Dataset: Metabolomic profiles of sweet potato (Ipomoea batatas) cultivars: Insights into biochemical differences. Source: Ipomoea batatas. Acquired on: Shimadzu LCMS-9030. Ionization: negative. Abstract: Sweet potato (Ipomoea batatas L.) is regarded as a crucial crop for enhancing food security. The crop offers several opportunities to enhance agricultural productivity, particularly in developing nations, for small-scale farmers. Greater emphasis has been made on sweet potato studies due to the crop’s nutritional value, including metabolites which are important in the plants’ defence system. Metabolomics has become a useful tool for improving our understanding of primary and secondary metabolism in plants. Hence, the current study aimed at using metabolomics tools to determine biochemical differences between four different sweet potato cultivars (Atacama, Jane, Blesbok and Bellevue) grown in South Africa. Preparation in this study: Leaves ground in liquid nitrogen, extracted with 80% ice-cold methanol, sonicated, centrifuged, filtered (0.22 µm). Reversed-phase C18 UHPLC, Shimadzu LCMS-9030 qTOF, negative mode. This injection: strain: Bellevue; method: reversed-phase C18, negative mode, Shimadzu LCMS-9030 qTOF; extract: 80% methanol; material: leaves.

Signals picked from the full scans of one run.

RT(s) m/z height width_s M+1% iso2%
379 723.795 2.0e3 4 - -
379 711.518 1.5e3 2 - -
379 778.290 1.4e3 17 - -
379 277.154 1.0e3 6 - -
379 722.933 2.4e3 2 - -
379 675.237 1.6e3 2 - -
380 723.003 3.5e3 6 47 -
380 723.065 3.3e3 7 - -
380 723.872 1.6e3 6 - -
380 723.744 3.2e3 5 - -
380 721.870 3.0e3 1 - -
380 722.906 1.7e3 6 - -
380 722.093 3.7e3 5 - -
380 443.142 3.6e3 6 - -
380 724.488 2.8e3 1 - -
380 724.267 2.4e3 2 - -
380 724.327 2.0e3 5 - -
380 811.324 1.4e3 15 - -
380 676.630 9.3e2 2 - -
380 721.647 3.3e3 6 - -
380 722.501 2.7e3 16 - -
380 677.161 1.4e3 1 - -
380 724.038 1.3e3 6 - -
381 675.257 1.1e3 3 - -
381 675.224 1.1e3 4 - -
381 722.814 2.6e3 5 - -
381 791.303 1.9e3 16 53 -
381 711.480 1.9e3 3 - -
381 743.347 1.6e3 16 - -
381 724.454 1.3e3 3 80 -
381 712.513 1.2e3 2 - -
381 766.397 1.0e3 8 - -
381 721.968 3.7e3 6 - -
381 722.272 3.5e3 5 - -
381 723.612 2.1e3 15 91 -
381 723.699 2.0e3 4 - -
381 723.971 1.4e3 9 - -
381 718.283 1.0e3 2 - -
381 724.834 9.0e2 8 - -
381 776.290 3.4e3 15 - -
381 722.748 3.1e3 4 - -
381 723.135 2.9e3 6 42 -
381 757.344 3.3e3 16 41 -
381 722.623 3.2e3 7 - -
381 721.799 3.0e3 6 137 -
381 712.474 1.5e3 1 - -
381 723.907 1.4e3 3 127 -
381 789.494 1.3e3 2 - -
381 715.294 8.8e2 2 - -
382 808.462 2.5e3 4 - -
382 723.792 2.3e3 5 44 -
382 675.547 1.9e3 2 43 -
382 675.618 1.1e3 5 - -
382 722.686 2.9e3 6 - -
382 675.491 1.9e3 5 - -
382 789.515 1.8e3 5 - -
382 725.288 1.0e3 2 - -
382 713.451 9.7e2 2 - -
382 397.045 2.0e3 3 - -
382 712.488 2.0e3 3 66 -
382 675.195 9.8e2 3 - -
383 774.287 1.1e3 14 - -
383 724.204 2.4e3 6 - -
383 713.464 8.8e2 2 - -
383 721.871 2.5e3 2 - -
383 445.261 9.3e2 6 - -
383 808.481 1.4e3 2 - -
383 724.526 1.3e3 3 61 -
384 721.638 2.2e3 2 - -
384 721.744 1.8e3 2 - -
384 725.205 1.3e3 7 - -
384 711.464 1.3e3 3 - -
384 807.515 9.5e2 2 - -
384 676.509 1.4e3 5 - -
384 736.242 1.9e3 7 - -
384 563.255 2.1e3 12 - -
384 676.521 1.5e3 2 - -
384 702.288 9.7e2 9 - -
385 801.227 8.8e2 5 - -
385 701.285 2.0e3 9 - -
385 724.211 1.9e3 4 - -
385 833.165 9.3e2 4 77 -
385 405.277 2.5e3 6 - -
385 805.169 1.6e3 4 - -
385 808.468 1.3e3 1 - -
385 817.189 9.4e2 4 - -
385 722.014 1.8e3 2 - -
385 698.371 1.7e3 6 - -
385 721.857 1.6e3 4 - -
385 627.214 1.4e3 4 40 -
386 722.665 2.2e3 2 105 -
386 721.930 9.7e2 1 - -
386 529.294 1.9e3 6 - -
386 723.529 1.9e3 2 - -
386 721.732 1.2e3 2 - -
386 391.261 1.1e3 6 - -
386 591.259 1.4e3 7 - -
386 711.519 9.8e2 1 - -
386 675.506 1.9e3 1 - -
386 301.166 1.9e3 3 - -
386 722.199 1.2e3 1 81 -
387 337.143 1.9e3 3 - -
387 722.827 1.5e3 1 - -
387 722.599 1.4e3 2 - -
387 551.253 1.0e3 4 - -
387 721.657 1.2e3 3 - -
387 339.141 1.0e3 3 - -
387 577.257 1.5e3 11 - -
387 560.022 1.3e3 1 - -
387 685.290 3.1e3 6 - -
387 721.685 1.0e3 2 - -
388 721.530 3.4e3 2 - -
388 561.429 2.6e3 5 - -
388 561.200 1.1e3 2 - -
388 349.171 1.0e3 6 - -
388 560.977 3.2e3 5 - -
388 559.744 1.6e3 2 - -
388 722.495 2.1e3 2 - -
388 559.565 1.9e3 4 - -
388 721.496 1.7e3 4 - -
388 686.293 1.5e3 5 - -
389 559.929 3.6e3 5 - -
389 560.782 2.1e3 6 - -
389 561.623 1.2e3 4 - -
389 562.579 9.7e2 3 - -
389 560.587 2.4e3 5 - -
389 561.108 2.6e3 5 - -
389 643.246 1.4e3 2 - -
389 722.511 1.3e3 3 - -
389 559.781 2.8e3 6 - -
389 551.404 1.9e3 5 - -
389 562.500 1.4e3 6 - -
390 559.877 3.4e3 3 - -
390 560.005 2.8e3 5 110 -
390 561.070 2.5e3 7 - -
390 561.172 1.4e3 5 - -
390 560.694 1.4e3 4 - -
390 513.448 9.4e2 4 - -
390 559.529 3.0e3 5 - -
390 560.642 2.7e3 5 - -
390 560.871 2.8e3 7 - -
390 561.518 1.8e3 6 - -
390 550.408 1.6e3 2 - -
390 561.405 2.0e3 4 - -
390 779.466 1.7e3 4 - -
390 503.295 1.3e3 6 - -
390 557.072 1.0e3 2 - -
390 560.113 3.4e3 4 - -
390 561.006 3.3e3 6 - -
390 561.897 1.8e3 6 - -
390 549.451 1.5e3 4 - -
390 561.814 1.2e3 6 - -
391 559.744 2.1e3 3 - -
391 661.241 8.7e2 5 - -
391 561.035 3.0e3 6 - -
391 559.725 2.5e3 5 - -
391 561.258 1.9e3 5 - -
391 562.110 1.4e3 2 - -
391 616.238 9.2e2 5 - -
391 407.264 1.8e3 6 - -
391 561.223 1.5e3 5 73 -
392 561.203 1.6e3 1 - -
392 780.470 8.8e2 3 - -
392 559.899 2.1e3 3 - -
392 549.423 3.4e3 2 - -
392 559.666 2.5e3 3 - -
392 723.530 1.9e3 2 - -
392 559.971 1.5e3 4 - -
392 561.616 1.0e3 3 - -
392 559.882 1.2e3 2 - -
392 781.340 9.9e2 4 - -
392 475.267 3.1e3 6 - -
392 513.435 1.0e3 1 - -
392 774.376 1.0e3 4 - -
393 560.423 2.1e3 6 - -
393 724.527 1.9e3 2 - -
393 724.570 9.9e2 2 - -
393 778.305 8.7e2 4 - -
393 723.545 2.9e3 4 - -
393 559.524 2.5e3 1 - -
393 559.587 1.6e3 2 - -
393 779.306 1.4e3 3 47 -
393 560.126 1.4e3 2 - -
393 724.304 9.5e2 2 - -
393 723.668 9.1e2 2 - -
393 364.250 3.7e3 5 25 -
393 542.251 1.0e3 6 - -
393 725.125 9.5e2 1 - -
394 559.251 1.5e3 2 - -
394 678.207 1.2e3 5 - -
394 634.247 1.1e3 8 - -
394 560.023 1.6e3 2 - -
394 776.358 1.4e3 4 - -
394 627.213 1.1e3 4 - -
394 415.146 9.1e2 4 - -
394 535.314 2.0e3 3 39 -
394 297.244 1.6e3 5 27 -
394 677.205 1.3e3 6 - -
395 559.559 2.3e3 3 - -
395 724.540 1.1e3 4 - -
395 724.507 1.1e3 3 - -
395 723.529 1.6e3 2 - -
395 561.874 1.3e3 5 - -
396 540.237 1.5e3 7 - -
396 559.187 1.1e3 2 - -
396 616.238 9.7e2 7 - -
396 550.415 1.5e3 1 - -
396 553.289 2.6e3 6 34 -
396 561.727 9.6e2 7 - -
396 560.398 1.5e3 4 - -
396 562.984 1.0e3 6 - -
396 560.248 3.8e3 4 83 -
396 559.929 3.8e3 5 - -
396 615.236 3.4e3 6 - -
396 551.435 1.7e3 5 - -
396 562.539 1.3e3 6 61 -
396 596.232 1.2e3 7 - -
396 563.263 1.1e3 2 - -
397 560.084 3.6e3 7 - -
397 560.922 3.4e3 7 49 -
397 559.781 3.0e3 6 124 -
397 560.723 2.5e3 8 - -
397 560.557 2.5e3 6 - -
397 560.139 2.4e3 4 109 -
397 627.301 2.1e3 6 32 -
397 562.068 1.5e3 5 54 -
397 561.608 1.3e3 2 158 -
397 631.244 3.8e3 6 - -
397 560.195 3.2e3 6 49 -
397 560.810 2.8e3 6 51 -
397 560.613 2.5e3 5 - -
397 559.725 2.4e3 6 103 -
397 561.582 1.3e3 5 - -
397 561.780 1.3e3 3 - -
397 551.385 1.1e3 3 - -
397 562.952 9.4e2 7 - -
397 563.014 9.1e2 6 - -
397 683.222 9.0e2 13 - -
397 561.453 3.6e3 7 50 -
397 559.876 3.3e3 3 - -
397 253.093 1.1e3 6 - -
397 643.266 1.1e3 6 - -
397 563.075 8.9e2 7 - -
397 559.952 3.6e3 3 - -
397 560.841 3.4e3 7 53 21
397 603.340 2.5e3 14 40 -
397 249.150 1.6e3 5 - -
397 562.429 1.5e3 7 - -
397 561.551 1.4e3 8 - -
397 625.299 1.2e3 7 - -
397 556.776 1.1e3 3 - -
397 562.914 1.1e3 6 - -
397 117.928 9.5e2 6 - -
397 559.529 3.0e3 6 - -
397 560.588 2.5e3 6 - -
397 577.308 2.0e3 5 - -
397 561.977 1.8e3 13 - -
397 632.247 1.7e3 7 - -
398 559.694 3.7e3 5 - -
398 561.258 1.9e3 6 - -
398 561.429 1.6e3 2 - -
398 550.017 1.2e3 2 - -
398 561.627 9.4e2 4 - -
398 560.058 3.3e3 6 - -
398 560.502 2.8e3 7 - -
398 561.142 1.7e3 6 - -
398 561.225 1.5e3 7 - -
398 608.227 1.1e3 9 - -
398 562.113 1.1e3 6 - -
398 561.484 2.4e3 7 - -
398 527.255 9.8e2 8 - -
399 562.037 1.8e3 6 - -
399 597.232 9.2e2 6 - -
399 513.449 8.7e2 2 - -
399 549.436 3.2e3 4 43 -
399 559.744 1.9e3 2 - -
399 596.346 1.2e3 9 - -
399 724.512 1.1e3 4 - -
399 559.643 1.3e3 2 - -
399 779.304 1.0e3 5 - -
399 559.174 1.0e3 3 - -
399 549.421 3.8e3 2 24 -
399 559.899 2.7e3 2 - -
399 781.339 1.1e3 3 - -
400 775.354 3.3e3 4 - -
400 560.893 2.1e3 2 - -
400 551.405 1.7e3 7 - -
400 773.375 1.4e3 4 - -
400 740.374 1.0e3 3 - -
400 559.970 1.1e3 3 - -
400 697.367 9.8e2 3 - -
400 796.316 3.4e3 5 - -
400 566.334 1.6e3 5 - -
400 562.107 1.0e3 1 - -
401 807.527 9.1e2 1 - -
401 724.526 2.0e3 4 - -
401 578.096 2.0e3 2 - -
401 560.575 2.0e3 1 - -
401 539.255 1.2e3 10 - -
401 578.068 2.5e3 1 - -
401 724.549 1.7e3 1 - -
401 564.327 1.2e3 4 - -
401 577.644 1.0e3 1 - -
402 535.313 2.1e3 4 38 -
402 559.550 1.4e3 2 - -
402 560.125 1.0e3 2 - -
402 648.264 1.3e3 21 - -
402 577.937 1.1e3 1 - -
402 578.397 2.7e3 1 - -
402 577.834 1.6e3 2 - -
402 577.991 1.5e3 2 - -
402 559.458 3.0e3 2 - -
402 593.411 2.3e3 2 - -
402 717.189 2.0e3 21 - -
403 134.894 2.2e3 19 - -
403 597.290 1.3e3 7 - -
403 701.389 1.1e3 6 - -
403 559.427 1.1e3 4 - -
403 637.227 1.0e3 12 - -
403 477.283 9.4e2 7 - -
403 580.229 9.0e2 3 - -
403 577.689 3.2e3 2 - -
403 580.969 1.7e3 2 - -
403 593.443 1.1e3 2 50 -
403 298.157 1.1e3 9 - -
403 579.913 3.4e3 8 - -
403 689.355 1.0e3 6 - -
403 580.666 9.5e2 8 - -
404 579.801 1.4e3 4 - -
404 577.015 2.1e3 2 - -
404 575.004 9.3e2 2 - -
404 700.386 3.5e3 6 - -
404 580.096 3.0e3 3 - -
404 629.229 2.9e3 5 44 -
404 578.673 2.5e3 10 - -
404 579.740 1.4e3 14 - -
404 581.973 1.2e3 2 - -
404 576.053 8.7e2 2 - -
404 593.423 3.3e3 5 - -
404 579.837 2.9e3 8 55 -
405 578.366 3.4e3 14 - -
405 476.280 3.2e3 6 - -
405 580.031 2.4e3 7 - -
405 579.392 3.5e3 17 - -
405 574.971 1.1e3 2 - -
405 580.610 8.9e2 3 - -
405 577.627 3.6e3 4 - -
405 581.062 1.3e3 14 - -
405 574.740 1.3e3 1 - -
405 580.927 1.6e3 14 47 -
405 574.499 1.3e3 1 87 -
405 574.666 1.1e3 2 106 -
405 581.512 1.1e3 13 - -
405 581.897 9.3e2 7 46 -
405 579.880 3.5e3 3 - -
405 581.589 9.5e2 13 50 -
406 579.706 1.4e3 14 - -
406 461.232 9.0e2 14 - -
406 578.762 3.2e3 15 50 -
406 579.973 2.9e3 13 59 -
406 579.577 1.9e3 12 - -
406 679.197 3.2e3 15 - -
406 574.857 1.2e3 4 - -
406 575.144 1.2e3 2 - -
406 574.934 1.0e3 2 - -
406 579.543 2.5e3 14 - -
407 579.359 2.6e3 15 - -
407 579.475 2.4e3 18 - -
407 579.802 1.7e3 1 - -
407 576.492 1.3e3 2 - -
407 580.583 1.2e3 5 - -
407 574.617 1.0e3 3 - -
407 574.471 1.4e3 2 - -
407 576.896 1.2e3 1 - -
407 680.200 1.2e3 8 - -
407 578.733 3.7e3 14 - -
407 578.590 3.5e3 13 - -
407 574.826 1.4e3 2 - -
407 578.620 3.4e3 14 44 -
407 576.946 1.8e3 3 - -
407 580.548 1.7e3 12 57 -
407 581.093 1.0e3 14 - -
407 573.102 9.1e2 2 - -
407 577.627 3.6e3 10 - -
407 579.810 2.7e3 3 - -
408 578.852 3.5e3 15 - -
408 578.647 2.7e3 14 38 -
408 579.851 2.2e3 2 - -
408 596.284 1.7e3 11 - -
408 576.205 1.2e3 2 - -
408 578.564 3.4e3 11 - -
408 580.062 2.0e3 13 - -
408 574.302 9.7e2 1 - -
408 580.895 1.6e3 8 61 -
408 576.139 1.1e3 3 - -
408 582.040 8.6e2 13 - -
409 579.803 1.7e3 6 - -
409 580.864 1.3e3 2 - -
409 581.031 1.3e3 7 - -
409 575.098 9.3e2 2 - -
